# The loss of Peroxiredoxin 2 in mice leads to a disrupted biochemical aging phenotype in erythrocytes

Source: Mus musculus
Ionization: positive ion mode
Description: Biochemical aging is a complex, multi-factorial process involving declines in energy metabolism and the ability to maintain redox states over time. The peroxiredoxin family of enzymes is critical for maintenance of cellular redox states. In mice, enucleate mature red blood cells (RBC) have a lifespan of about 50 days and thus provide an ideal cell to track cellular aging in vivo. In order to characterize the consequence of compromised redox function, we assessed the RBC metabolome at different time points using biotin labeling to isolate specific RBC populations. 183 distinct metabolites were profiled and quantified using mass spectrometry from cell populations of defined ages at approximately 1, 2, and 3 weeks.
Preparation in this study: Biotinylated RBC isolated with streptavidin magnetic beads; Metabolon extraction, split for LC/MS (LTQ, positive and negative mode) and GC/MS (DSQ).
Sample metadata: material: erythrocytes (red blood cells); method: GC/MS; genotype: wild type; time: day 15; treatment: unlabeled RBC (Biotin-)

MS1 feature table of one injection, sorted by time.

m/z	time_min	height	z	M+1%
100.2	6.41	6.4e4	-	-
72.2	6.41	2.7e5	-	-
316.1	6.41	2.0e5	-	-
266.2	6.41	1.4e5	-	-
151.2	6.41	1.2e5	-	-
178.2	6.41	9.3e4	-	-
191.2	6.41	9.1e4	-	-
170.2	6.41	7.3e4	-	-
155.1	6.41	6.4e4	-	-
71.3	6.42	1.0e5	-	-
110.0	6.42	7.2e4	-	-
174.0	6.42	7.2e4	-	-
265.3	6.42	6.7e4	-	-
267.0	6.42	6.8e4	-	-
146.5	6.43	1.6e5	-	-
59.1	6.43	9.0e4	-	-
132.8	6.43	1.4e5	-	-
216.1	6.43	1.2e5	1	25
66.1	6.43	9.1e4	-	-
86.3	6.43	6.7e4	-	-
140.2	6.44	8.1e4	-	-
197.2	6.45	1.1e5	-	-
70.1	6.46	2.3e5	-	-
125.9	6.46	1.0e5	-	-
152.1	6.46	1.0e5	-	-
50.9	6.46	8.6e4	-	-
96.1	6.46	3.0e5	-	-
195.1	6.46	2.9e5	-	-
84.1	6.46	2.7e5	-	-
209.1	6.46	2.7e5	1	17
111.0	6.46	2.6e5	-	-
54.1	6.46	2.5e5	-	-
58.1	6.46	2.2e5	-	-
110.1	6.46	2.1e5	-	-
82.1	6.46	2.0e5	-	-
57.1	6.46	1.7e5	-	-
148.1	6.46	1.7e5	-	-
55.1	6.46	1.6e5	-	-
223.2	6.46	1.5e5	-	-
99.1	6.46	1.5e5	-	-
67.1	6.46	1.4e5	-	-
78.0	6.46	1.2e5	-	-
83.1	6.46	1.1e5	-	-
80.2	6.46	1.1e5	-	-
325.2	6.46	9.5e4	1	32
81.2	6.46	8.7e4	-	-
95.2	6.46	7.6e4	-	-
222.2	6.46	6.5e4	-	-
341.1	6.46	2.3e5	1	26
96.9	6.46	1.0e5	-	-
167.2	6.46	1.0e5	-	-
429.1	6.47	6.1e4	-	-
206.3	6.47	9.2e4	-	-
324.7	6.47	6.8e4	-	-
133.2	6.49	1.3e5	-	-
249.1	6.50	6.8e4	-	-
148.1	6.50	1.9e5	-	-
248.2	6.50	1.7e5	-	-
173.6	6.50	1.1e5	-	-
188.2	6.50	6.6e4	-	-
131.2	6.50	6.5e4	-	-
86.2	6.51	1.4e5	-	-
192.1	6.53	7.3e4	-	-
133.4	6.53	6.6e4	-	-
82.9	6.53	6.3e4	-	-
177.1	6.54	2.2e5	1	10
55.1	6.54	1.6e5	-	-
70.1	6.54	1.5e5	-	-
212.3	6.54	1.4e5	-	-
169.1	6.54	1.3e5	-	-
162.3	6.54	1.3e5	-	-
209.2	6.54	1.2e5	-	-
120.1	6.54	1.2e5	-	-
95.1	6.54	1.1e5	-	-
54.1	6.54	1.1e5	-	-
67.1	6.54	1.1e5	-	-
118.0	6.54	9.9e4	-	-
123.2	6.54	9.9e4	-	-
189.2	6.54	9.8e4	-	-
141.1	6.54	9.2e4	-	-
168.1	6.54	8.9e4	-	-
175.1	6.54	8.3e4	-	-
185.3	6.54	8.1e4	-	-
139.0	6.54	7.9e4	-	-
110.2	6.54	6.9e4	-	-
145.3	6.54	6.6e4	-	-
183.1	6.54	6.3e4	-	-
140.1	6.54	3.3e5	-	-
111.1	6.54	2.7e5	-	-
68.1	6.54	2.5e5	-	-
104.0	6.54	2.4e5	1	12
281.0	6.54	2.4e5	-	-
198.2	6.54	2.1e5	1	15
82.1	6.54	2.1e5	-	-
96.1	6.54	2.0e5	-	-
253.1	6.54	2.0e5	-	-
146.3	6.54	1.7e5	-	-
71.2	6.54	1.5e5	-	-
109.2	6.54	1.5e5	-	-
266.3	6.54	1.3e5	-	-
170.1	6.54	1.2e5	-	-
124.2	6.54	1.2e5	-	-
163.2	6.54	1.1e5	-	-
58.2	6.54	1.1e5	-	-
81.1	6.54	1.1e5	-	-
84.3	6.54	1.0e5	-	-
57.1	6.54	1.0e5	-	-
114.2	6.54	9.7e4	-	-
117.2	6.54	9.6e4	-	-
59.0	6.54	9.5e4	-	-
193.1	6.54	8.9e4	-	-
83.1	6.54	8.8e4	-	-
118.9	6.54	8.7e4	-	-
103.2	6.54	8.7e4	-	-
78.0	6.54	8.4e4	-	-
197.1	6.54	8.1e4	-	-
162.0	6.54	8.1e4	-	-
211.3	6.54	7.8e4	-	-
98.9	6.54	7.6e4	-	-
279.9	6.54	7.0e4	-	-
143.0	6.54	6.8e4	-	-
112.1	6.54	6.7e4	-	-
76.0	6.55	1.1e5	-	-
100.1	6.55	8.1e4	-	-
298.7	6.55	6.1e4	-	-
84.1	6.55	7.9e4	-	-
95.6	6.55	6.4e4	-	-
341.0	6.55	6.3e4	1	27
72.2	6.59	2.2e5	-	-
74.2	6.59	9.7e4	-	-
280.8	6.60	8.0e4	-	-
96.2	6.64	8.3e4	-	-
192.9	6.64	7.2e4	-	-
193.3	6.65	7.0e4	-	-
466.2	6.65	1.0e5	1	40
267.0	6.65	6.7e4	-	-
282.2	6.66	9.6e4	-	-
82.1	6.66	8.7e4	-	-
97.1	6.66	6.4e4	-	-
97.8	6.66	1.6e5	-	-
120.1	6.68	6.4e4	-	-
146.6	6.68	2.3e5	-	-
55.1	6.70	6.1e4	-	-
96.2	6.70	7.3e4	-	-
56.1	6.71	7.0e4	-	-
126.4	6.72	7.8e4	-	-
267.1	6.72	7.1e4	-	-
109.9	6.72	7.9e4	-	-
95.5	6.75	6.4e4	-	-
145.1	6.75	6.7e4	-	-
410.2	6.75	1.9e5	1	34
296.2	6.75	1.7e5	-	-
211.0	6.75	1.4e5	-	-
148.1	6.75	1.2e5	-	-
229.1	6.75	1.1e5	-	-
193.1	6.75	1.1e5	-	-
411.0	6.75	1.1e5	-	-
283.2	6.75	1.0e5	-	-
145.7	6.75	9.2e4	-	-
248.1	6.75	7.9e4	-	-
130.9	6.75	6.6e4	-	-
412.3	6.75	6.5e4	-	-
281.1	6.76	3.1e5	1	25
191.1	6.76	2.4e5	-	-
168.2	6.76	1.7e5	-	-
225.1	6.76	1.5e5	-	-
151.1	6.76	1.3e5	1	15
221.1	6.76	1.3e5	1	23
189.1	6.76	1.2e5	-	-
133.1	6.76	1.0e5	-	-
59.1	6.76	1.0e5	-	-
296.9	6.76	9.8e4	-	-
249.2	6.76	9.2e4	-	-
131.2	6.76	9.1e4	-	-
203.3	6.76	9.0e4	-	-
71.1	6.76	7.5e4	-	-
278.8	6.76	7.8e4	-	-
265.1	6.77	1.1e5	-	-
299.2	6.78	2.6e5	-	-
279.2	6.78	2.3e5	-	-
167.9	6.78	2.2e5	-	-
300.1	6.78	1.1e5	-	-
280.1	6.78	1.1e5	-	-
210.3	6.78	9.4e4	-	-
298.2	6.78	9.3e4	-	-
297.2	6.78	9.1e4	-	-
301.1	6.78	9.1e4	-	-
322.1	6.78	7.8e4	1	32
192.1	6.78	7.4e4	-	-
78.2	6.78	7.0e4	-	-
294.6	6.78	1.5e5	-	-
204.5	6.78	1.2e5	-	-
100.2	6.78	9.4e4	-	-
70.1	6.78	1.1e5	-	-
186.3	6.78	1.0e5	-	-
116.1	6.78	6.7e4	-	-
122.1	6.79	1.2e5	1	16
144.2	6.79	1.0e5	-	-
170.0	6.79	6.5e4	-	-
96.0	6.80	7.4e4	-	-
68.9	6.81	1.2e5	-	-
146.2	6.82	7.0e4	-	-
58.2	6.82	7.0e4	-	-
86.2	6.82	3.0e5	-	-
206.6	6.83	1.9e5	-	-
149.1	6.85	8.3e4	-	-
245.1	6.85	6.2e4	-	-
146.1	6.86	1.0e5	-	-
149.3	6.87	8.3e4	-	-
267.2	6.87	7.5e4	-	-
281.2	6.87	1.3e5	-	-
221.2	6.87	8.6e4	-	-
191.8	6.88	7.7e4	-	-
340.3	6.90	6.6e4	1	29
306.2	6.91	1.8e5	1	22
131.1	6.91	1.5e5	-	-
117.2	6.91	9.2e4	-	-
58.2	6.91	9.0e4	-	-
201.9	6.91	7.1e4	-	-
278.2	6.91	3.2e5	1	19
217.2	6.91	2.6e5	-	-
114.0	6.91	1.9e5	-	-
116.1	6.91	1.8e5	-	-
115.1	6.91	1.6e5	-	-
189.2	6.91	1.5e5	-	-
101.0	6.91	1.5e5	-	-
132.0	6.91	1.3e5	-	-
201.5	6.91	1.3e5	-	-
191.2	6.91	1.2e5	-	-
221.2	6.91	9.3e4	-	-
299.0	6.91	7.5e4	-	-
172.1	6.91	6.4e4	-	-
277.2	6.91	6.1e4	-	-
133.1	6.92	2.5e5	-	-
59.1	6.92	2.2e5	-	-
216.2	6.92	1.9e5	-	-
182.1	6.92	1.4e5	1	17
116.9	6.92	1.3e5	-	-
132.2	6.92	1.2e5	-	-
103.1	6.92	9.9e4	-	-
86.1	6.92	9.0e4	-	-
66.1	6.92	6.9e4	-	-
134.1	6.92	6.8e4	-	-
84.2	6.92	6.6e4	-	-
71.1	6.92	6.5e4	-	-
57.0	6.92	6.5e4	-	-
113.1	6.92	2.9e5	-	-
238.6	6.92	1.3e5	-	-
167.1	6.92	1.0e5	-	-
239.4	6.92	9.5e4	-	-
111.4	6.92	9.0e4	-	-
98.1	6.92	7.8e4	-	-
61.0	6.92	7.0e4	-	-
112.4	6.92	6.6e4	-	-
156.1	6.92	6.2e4	-	-
255.2	6.92	2.4e5	-	-
240.1	6.92	2.1e5	-	-
99.0	6.92	6.3e4	-	-
105.1	6.93	7.4e4	-	-
205.5	6.94	7.8e4	-	-
148.0	6.95	1.3e5	-	-
133.1	6.95	8.3e4	-	-
193.2	6.96	7.2e4	-	-
221.1	6.96	2.0e5	-	-
209.1	6.96	1.1e5	-	-
206.5	6.97	1.3e5	-	-
96.1	6.99	7.4e4	-	-
208.5	7.01	8.9e4	-	-
133.1	7.02	9.5e4	-	-
148.4	7.02	6.9e4	-	-
172.3	7.04	9.8e4	-	-
146.4	7.04	9.1e4	-	-
101.1	7.04	8.6e4	-	-
68.9	7.04	2.0e5	-	-
126.2	7.04	1.4e5	-	-
74.1	7.04	1.4e5	-	-
100.1	7.04	1.3e5	-	-
117.2	7.04	1.1e5	-	-
98.2	7.04	1.1e5	-	-
116.7	7.04	1.1e5	-	-
58.1	7.04	1.1e5	-	-
59.1	7.04	9.3e4	-	-
131.1	7.04	7.0e4	-	-
70.1	7.04	7.0e4	-	-
115.1	7.04	6.6e4	-	-
145.9	7.04	6.1e4	-	-
149.1	7.06	6.6e4	-	-
267.1	7.06	7.0e4	-	-
71.3	7.07	9.9e4	-	-
99.0	7.08	7.5e4	-	-
155.1	7.08	7.2e4	-	-
169.2	7.09	7.4e4	-	-
192.2	7.09	7.2e4	-	-
96.9	7.09	7.8e4	-	-
146.8	7.10	2.4e5	-	-
296.2	7.10	1.2e5	-	-
110.4	7.10	9.0e4	-	-
209.2	7.10	7.4e4	-	-
82.1	7.10	7.2e4	-	-
84.1	7.10	6.9e4	-	-
55.1	7.10	6.6e4	-	-
77.1	7.10	2.7e5	-	-
111.2	7.10	2.2e5	-	-
56.1	7.10	1.7e5	-	-
68.2	7.10	1.1e5	-	-
98.1	7.10	9.0e4	-	-
120.1	7.10	8.2e4	-	-
70.0	7.10	6.9e4	-	-
116.7	7.11	1.9e5	-	-
76.0	7.11	8.2e4	-	-
291.2	7.11	2.3e5	-	-
220.2	7.11	2.0e5	-	-
101.2	7.11	1.1e5	-	-
129.0	7.11	7.7e4	-	-
131.1	7.11	6.4e4	-	-
292.3	7.12	1.6e5	-	-
57.1	7.12	1.4e5	-	-
221.1	7.12	9.6e4	-	-
191.0	7.12	8.3e4	-	-
100.2	7.12	7.8e4	-	-
132.2	7.12	7.6e4	-	-
116.1	7.12	6.9e4	-	-
129.8	7.12	6.5e4	-	-
72.1	7.12	1.7e5	-	-
100.0	7.12	8.2e4	-	-
85.3	7.12	6.9e4	-	-
87.1	7.12	6.2e4	-	-
149.1	7.15	7.2e4	-	-
145.8	7.16	6.9e4	-	-
192.1	7.16	6.8e4	-	-
193.1	7.18	7.2e4	-	-
206.0	7.19	7.3e4	-	-
146.7	7.20	2.0e5	-	-
86.2	7.20	2.0e5	1	5
70.1	7.21	7.4e4	-	-
205.3	7.21	6.3e4	-	-
193.2	7.24	1.2e5	-	-
133.0	7.24	6.1e4	-	-
281.1	7.24	9.6e4	-	-
125.1	7.25	2.2e5	-	-
267.1	7.25	1.5e5	1	29
97.2	7.25	1.2e5	-	-
56.1	7.25	1.2e5	-	-
71.3	7.25	9.1e4	-	-
146.0	7.25	8.5e4	-	-
177.0	7.25	7.9e4	-	-
77.0	7.25	3.0e5	-	-
72.2	7.25	2.1e5	-	-
69.1	7.25	1.8e5	-	-
213.3	7.25	1.6e5	-	-
96.1	7.25	1.3e5	-	-
209.1	7.25	9.9e4	-	-
140.1	7.25	7.4e4	-	-
124.7	7.25	7.4e4	-	-
98.3	7.26	7.9e4	-	-
68.1	7.26	7.3e4	-	-
66.2	7.26	7.3e4	-	-
112.2	7.26	9.2e4	-	-
72.6	7.28	2.2e5	-	-
148.2	7.28	8.8e4	-	-
149.1	7.28	7.5e4	-	-
58.2	7.28	2.2e5	-	-
145.7	7.28	9.4e4	-	-
76.0	7.28	6.7e4	-	-
68.8	7.29	7.6e4	-	-
188.3	7.29	6.3e4	-	-
373.2	7.29	1.7e5	1	30
206.2	7.31	7.3e4	-	-
113.9	7.33	1.3e5	-	-
269.2	7.33	8.2e4	-	-
120.2	7.33	7.8e4	-	-
192.2	7.33	8.6e4	-	-
299.1	7.33	6.6e4	-	-
255.2	7.33	6.6e4	-	-
191.1	7.34	7.2e4	-	-
280.9	7.36	7.4e4	-	-
86.1	7.36	1.4e5	1	12
146.2	7.39	9.0e4	-	-
244.3	7.39	1.5e5	-	-
133.0	7.40	1.0e5	-	-
206.3	7.40	7.4e4	-	-
191.1	7.41	7.0e4	-	-
75.0	7.41	2.3e5	-	-
124.8	7.41	1.1e5	-	-
70.1	7.41	7.3e4	-	-
81.2	7.41	7.0e4	-	-
125.3	7.41	2.2e5	-	-
209.1	7.41	1.0e5	-	-
96.1	7.42	8.8e4	-	-
56.1	7.42	7.2e4	-	-
76.2	7.44	7.2e4	-	-
86.2	7.45	7.6e4	-	-
149.1	7.45	6.5e4	-	-
148.2	7.46	8.7e4	-	-
174.2	7.46	1.1e5	1	16
145.9	7.47	7.2e4	-	-
72.1	7.47	9.9e4	-	-
170.2	7.47	7.2e4	-	-
281.1	7.49	1.3e5	-	-
206.2	7.49	9.5e4	-	-
